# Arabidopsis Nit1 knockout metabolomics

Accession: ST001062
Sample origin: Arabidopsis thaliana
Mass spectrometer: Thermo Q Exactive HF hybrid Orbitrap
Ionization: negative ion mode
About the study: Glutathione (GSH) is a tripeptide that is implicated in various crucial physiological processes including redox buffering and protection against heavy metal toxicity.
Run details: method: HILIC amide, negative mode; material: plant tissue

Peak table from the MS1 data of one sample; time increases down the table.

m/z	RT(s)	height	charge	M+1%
61.987	89	2.9e6	-	-
117.055	89	1.7e6	-	-
144.923	90	1.3e6	1	1
82.953	90	7.9e5	-	-
101.933	90	4.8e5	-	-
223.022	90	2.8e5	1	11
100.932	91	4.3e6	-	-
178.036	91	3.3e6	1	5
116.927	91	9.9e5	-	-
257.819	91	7.7e5	-	-
255.822	91	7.6e5	-	-
126.952	91	3.4e5	-	-
224.953	91	2.8e5	-	-
259.816	91	2.8e5	-	-
128.034	91	2.2e6	-	-
129.018	91	8.2e5	-	-
134.894	91	3.3e5	-	-
144.045	92	7.8e5	1	8
173.081	92	5.3e5	1	10
210.008	92	4.8e5	1	5
173.020	92	6.6e5	1	6
99.044	93	8.7e5	1	6
115.003	93	1.8e6	-	-
137.023	93	1.2e6	1	7
129.018	93	1.1e6	-	-
143.034	93	6.2e5	1	7
139.050	94	9.3e5	1	7
145.050	94	8.6e5	1	6
99.044	94	6.4e5	1	8
161.045	95	1.1e6	1	7
144.923	95	1.1e6	-	-
197.022	95	3.8e5	1	5
82.953	95	1.6e6	-	-
164.020	96	5.7e5	-	-
100.003	96	4.1e5	-	-
115.920	96	8.5e5	-	-
129.018	97	1.7e6	-	-
401.125	97	6.9e5	1	21
197.807	97	1.7e6	1	3
205.035	97	1.4e6	1	8
195.810	97	1.2e6	1	3
72.992	97	6.2e5	-	-
184.061	98	3.3e6	1	9
84.950	98	1.2e6	-	-
83.024	98	8.5e5	1	4
226.003	98	7.5e5	1	6
315.030	98	4.3e5	1	19
127.003	98	4.1e5	1	6
235.997	98	3.1e5	1	8
82.953	98	3.2e6	-	-
134.864	98	2.3e6	-	-
71.013	98	5.7e5	-	-
101.023	98	4.6e5	-	-
89.023	98	3.8e5	-	-
136.862	100	2.5e6	-	-
169.833	100	1.3e6	-	-
232.764	100	1.1e6	-	-
167.836	100	1.1e6	-	-
98.906	100	8.0e5	-	-
234.761	100	7.2e5	-	-
180.923	100	7.1e5	-	-
230.766	100	6.8e5	-	-
171.831	100	5.9e5	-	-
155.873	100	4.9e5	-	-
108.934	100	4.6e5	-	-
182.921	100	4.4e5	-	-
123.901	100	3.5e5	-	-
138.859	100	3.4e5	-	-
223.798	100	3.2e5	1	26
100.904	100	2.9e5	-	-
124.039	100	2.8e5	-	-
157.871	100	2.8e5	-	-
128.034	100	2.2e6	-	-
175.024	100	2.1e6	1	7
186.113	100	5.6e5	1	14
297.138	100	5.5e5	1	14
115.003	101	3.2e6	1	4
159.065	101	1.9e6	1	7
196.025	101	1.3e6	1	8
73.028	101	5.6e5	-	-
294.047	101	3.3e5	1	13
61.987	101	3.4e6	-	-
267.028	101	7.1e5	1	12
165.030	102	2.7e5	-	-
137.035	102	3.7e6	1	6
115.920	102	7.1e5	-	-
93.045	102	4.6e5	1	8
171.011	102	3.2e5	-	-
207.051	103	1.4e6	1	8
197.022	103	3.2e5	-	-
211.988	103	3.7e5	-	-
320.078	104	6.9e5	1	20
260.057	104	3.7e5	1	17
383.074	104	2.7e5	1	15
61.987	104	3.6e6	-	-
389.125	105	3.3e5	-	-
115.920	105	8.5e5	-	-
101.023	105	3.8e5	-	-
103.039	106	1.8e6	-	-
323.135	107	3.9e5	1	15
144.922	107	1.0e6	1	2
115.920	107	8.7e5	-	-
171.066	108	3.8e5	-	-
161.045	109	7.5e5	1	6
223.036	109	6.5e5	1	11
237.062	110	3.4e6	1	10
227.033	110	2.3e6	1	6
159.029	110	1.5e6	-	-
191.056	110	1.3e6	1	8
255.822	110	8.7e5	-	-
173.008	110	7.8e5	1	9
257.819	110	7.6e5	-	-
99.008	110	6.6e5	-	-
142.998	110	6.5e5	1	5
160.841	110	6.3e5	-	-
111.008	110	5.3e5	-	-
208.986	110	4.5e5	1	8
101.933	110	4.2e5	-	-
141.018	110	3.7e5	1	9
241.072	110	2.8e5	1	14
591.173	110	2.8e5	1	32
162.838	110	5.9e5	-	-
165.019	110	5.8e5	-	-
127.003	111	4.6e5	-	-
129.018	112	2.6e6	-	-
110.975	112	1.2e6	-	-
115.920	112	8.1e5	-	-
219.014	113	1.0e6	-	-
165.019	113	9.0e5	1	10
121.028	113	2.8e5	-	-
183.006	114	2.5e6	1	6
551.178	114	3.7e5	1	28
789.263	114	3.5e5	1	43
89.023	114	3.2e5	-	-
147.029	114	3.4e6	1	6
193.035	114	3.3e6	1	7
415.198	114	7.5e5	1	22
299.091	114	4.5e5	1	15
187.860	115	8.5e5	-	-
189.857	115	6.0e5	-	-
309.119	116	3.0e6	1	14
128.034	116	1.9e6	-	-
214.880	116	1.9e6	1	2
236.005	116	5.8e5	1	8
222.830	116	3.3e5	-	-
99.008	116	3.0e5	-	-
168.886	116	2.7e5	-	-
224.827	116	2.7e5	-	-
301.120	117	8.3e5	1	20
134.894	117	7.4e5	-	-
432.188	117	5.5e5	1	18
248.922	117	5.4e5	-	-
326.110	117	2.2e6	1	13
210.025	117	1.5e6	1	7
221.874	117	7.8e5	-	-
294.047	117	6.7e5	1	11
223.872	117	5.1e5	-	-
364.116	118	1.7e6	1	17
91.002	119	1.8e6	-	-
852.259	119	1.2e6	1	43
161.913	120	3.1e6	-	-
63.991	121	2.1e6	-	-
460.074	121	3.0e5	-	-
463.146	122	2.5e6	-	-
128.034	122	2.1e6	-	-
191.019	122	4.7e5	-	-
360.094	122	1.2e6	1	19
145.050	122	8.8e5	-	-
464.149	123	5.4e5	1	32
242.900	123	3.1e5	-	-
362.073	124	1.8e6	-	-
116.927	124	6.6e5	-	-
254.015	124	6.3e5	-	-
299.892	124	5.0e5	-	-
137.023	124	3.3e5	-	-
369.094	124	3.0e5	-	-
120.034	124	3.0e5	-	-
151.006	125	5.5e5	-	-
61.580	125	2.7e5	-	-
363.077	125	2.8e5	-	-
100.932	126	1.5e6	-	-
415.100	127	4.1e6	1	19
430.172	127	1.5e6	1	20
239.092	127	4.9e5	-	-
446.131	127	3.1e5	-	-
112.045	129	8.0e5	-	-
112.048	129	4.4e5	-	-
431.192	130	2.0e6	-	-
61.395	130	8.5e5	-	-
62.587	130	7.8e5	-	-
62.587	131	8.7e5	-	-
61.396	131	8.2e5	-	-
147.029	131	1.6e6	-	-
329.088	131	7.1e5	-	-
110.975	131	6.1e5	-	-
247.892	131	3.1e5	-	-
415.198	132	3.0e5	-	-
250.892	133	2.0e6	-	-
359.078	133	1.4e6	-	-
161.884	133	1.2e6	-	-
89.023	133	6.1e5	-	-
163.881	133	4.1e5	-	-
186.905	133	3.9e6	-	-
159.886	133	2.0e6	-	-
188.903	133	1.8e6	-	-
144.922	133	5.0e5	-	-
383.074	133	4.0e5	-	-
420.152	134	2.8e6	1	21
174.040	134	2.0e6	-	-
508.110	134	5.7e5	-	-
61.580	134	5.7e5	-	-
410.167	135	6.8e5	-	-
265.912	137	1.4e6	-	-
237.036	137	1.3e6	-	-
87.008	137	1.1e6	-	-
282.902	137	9.7e5	-	-
446.167	137	9.3e5	-	-
84.008	137	8.1e5	-	-
61.581	137	7.6e5	-	-
397.109	137	7.5e5	-	-
62.397	137	7.2e5	-	-
254.015	137	5.1e5	-	-
449.114	137	4.7e5	-	-
336.879	137	4.4e5	-	-
444.079	137	3.3e5	-	-
61.398	138	9.1e5	-	-
326.110	139	6.6e5	-	-
412.083	139	4.0e5	-	-
240.902	139	8.8e5	-	-
200.020	140	5.2e5	-	-
448.110	141	2.6e6	-	-
424.137	141	4.6e5	-	-
213.916	141	6.8e5	-	-
61.400	142	1.0e6	-	-
62.584	142	1.1e6	-	-
182.045	144	9.2e5	-	-
61.400	144	6.7e5	-	-
61.726	144	6.2e5	-	-
62.250	144	5.8e5	-	-
61.594	147	4.8e5	-	-
162.913	147	1.1e6	-	-
175.024	147	1.8e6	-	-
263.016	147	1.6e6	-	-
265.912	147	1.4e6	-	-
286.897	147	1.4e6	-	-
182.045	147	1.0e6	-	-
429.065	147	8.0e5	-	-
116.927	147	7.9e5	-	-
159.918	147	6.1e5	-	-
134.894	147	5.4e5	-	-
62.250	148	3.7e5	-	-
481.140	149	9.7e5	-	-
61.398	150	1.3e6	-	-
61.581	150	8.9e5	-	-
62.397	150	8.8e5	-	-
62.585	150	1.2e6	-	-
110.975	150	2.7e5	-	-
430.172	151	4.8e5	-	-
144.923	152	4.8e5	-	-
346.078	154	2.5e6	1	11
336.058	154	2.3e6	-	-
61.395	154	1.7e6	-	-
173.008	154	4.8e5	-	-
425.069	154	3.8e6	1	22
195.052	154	2.9e6	-	-
304.079	154	1.9e6	-	-
62.587	154	1.8e6	-	-
182.045	154	7.3e5	-	-
415.100	154	6.9e5	-	-
282.902	154	6.7e5	-	-
447.130	154	2.7e5	-	-
269.943	158	5.1e5	-	-
432.188	158	2.9e6	1	10
362.073	158	2.0e6	-	-
420.152	158	1.0e6	-	-
61.397	160	1.7e6	-	-
61.580	160	1.2e6	-	-
62.397	160	1.1e6	-	-
446.167	160	1.2e6	-	-
254.015	160	6.1e5	-	-
282.902	161	8.6e5	-	-
62.584	161	8.1e5	-	-
110.975	161	5.8e5	-	-
61.581	162	8.1e5	-	-
263.016	162	1.7e6	-	-
248.894	162	1.3e6	-	-
250.892	162	8.1e5	-	-
115.920	162	7.9e5	-	-
61.399	163	1.3e6	-	-
212.075	163	1.0e6	-	-
62.396	164	5.5e5	-	-
303.887	165	1.9e6	-	-
396.105	165	1.7e6	-	-
324.057	165	1.7e6	-	-
103.919	166	2.4e6	-	-
265.912	166	1.3e6	-	-
242.899	166	9.6e5	-	-
176.027	166	9.2e5	-	-
446.167	166	8.3e5	-	-
352.053	166	8.0e5	-	-
200.020	166	7.6e5	-	-
115.003	166	2.8e5	-	-
61.725	166	7.3e5	-	-
286.897	167	7.1e5	-	-
62.250	168	7.8e5	-	-
426.073	169	3.1e5	-	-
336.058	170	1.5e6	-	-
337.130	170	5.8e5	-	-
448.129	171	7.3e5	-	-
197.906	171	7.1e5	-	-
61.595	171	5.8e5	-	-
61.726	172	8.8e5	-	-
250.892	172	2.7e5	-	-
345.047	172	1.1e6	-	-
112.030	174	1.2e6	-	-
61.397	174	1.4e6	-	-
299.892	175	3.5e5	-	-
159.886	175	2.7e5	-	-
385.114	175	3.1e6	1	19
112.027	175	1.7e6	-	-
62.398	175	9.7e5	-	-
61.580	175	9.6e5	-	-
450.199	177	3.9e6	1	26
62.587	178	2.0e6	-	-
61.420	178	3.0e5	-	-
62.587	179	2.1e6	-	-
242.899	180	1.1e6	-	-
200.020	180	3.6e5	-	-
362.073	180	1.5e6	-	-
290.063	180	9.4e5	-	-
582.184	180	8.6e5	-	-
287.041	180	2.7e5	-	-
62.399	181	6.9e5	-	-
61.579	182	8.7e5	-	-
286.897	182	3.4e5	-	-
164.937	182	3.3e5	-	-
116.927	184	8.4e5	-	-
303.887	184	2.1e6	-	-
149.912	184	2.1e6	-	-
265.912	184	1.4e6	-	-
263.016	184	1.2e6	-	-
195.052	184	8.4e5	-	-
62.561	184	3.2e5	-	-
182.045	185	3.0e5	-	-
228.083	186	3.7e6	-	-
61.396	186	1.4e6	-	-
241.967	186	3.6e5	-	-
62.587	186	2.3e6	-	-
240.036	186	2.1e6	-	-
196.906	186	5.7e5	-	-
254.015	186	3.6e5	-	-
257.894	186	3.5e5	-	-
248.894	187	8.2e5	-	-
247.892	187	6.5e5	-	-
282.902	188	8.7e5	-	-
450.115	188	8.1e5	-	-
188.903	188	7.5e5	-	-
211.024	189	2.6e6	-	-
61.395	189	2.4e6	-	-
464.177	189	1.0e6	-	-
470.131	189	3.6e5	-	-
61.396	191	1.8e6	-	-
425.069	192	9.9e5	-	-
61.420	192	5.6e5	-	-
91.002	192	2.7e5	-	-
212.075	193	9.8e5	-	-
149.912	194	2.3e6	-	-
415.049	194	2.2e6	-	-
276.868	194	3.3e5	-	-
241.831	194	3.0e5	-	-
241.893	195	1.1e6	-	-
448.129	196	4.2e5	-	-
62.561	197	3.9e5	-	-
239.916	197	1.1e6	-	-
115.920	197	9.1e5	-	-
60.475	197	6.7e5	-	-
182.045	197	4.3e5	-	-
451.202	197	9.9e5	-	-
263.016	199	1.0e6	-	-
450.199	200	3.4e6	-	-
416.084	200	3.3e6	-	-
230.013	200	2.3e6	-	-
345.047	200	1.4e6	-	-
408.042	200	1.0e6	-	-
188.903	200	9.3e5	-	-
248.894	200	7.9e5	-	-
247.892	200	7.4e5	-	-
116.927	200	3.9e5	-	-
276.868	200	3.0e5	-	-
62.588	200	2.0e6	-	-
254.015	201	6.9e5	-	-
385.114	202	1.2e6	-	-
417.087	202	9.7e5	-	-
112.027	202	7.5e5	-	-
112.030	203	4.1e5	-	-
62.587	204	2.4e6	-	-
214.880	205	2.8e5	-	-
269.907	206	4.1e6	-	-
451.070	206	9.1e5	-	-
276.868	206	6.3e5	-	-
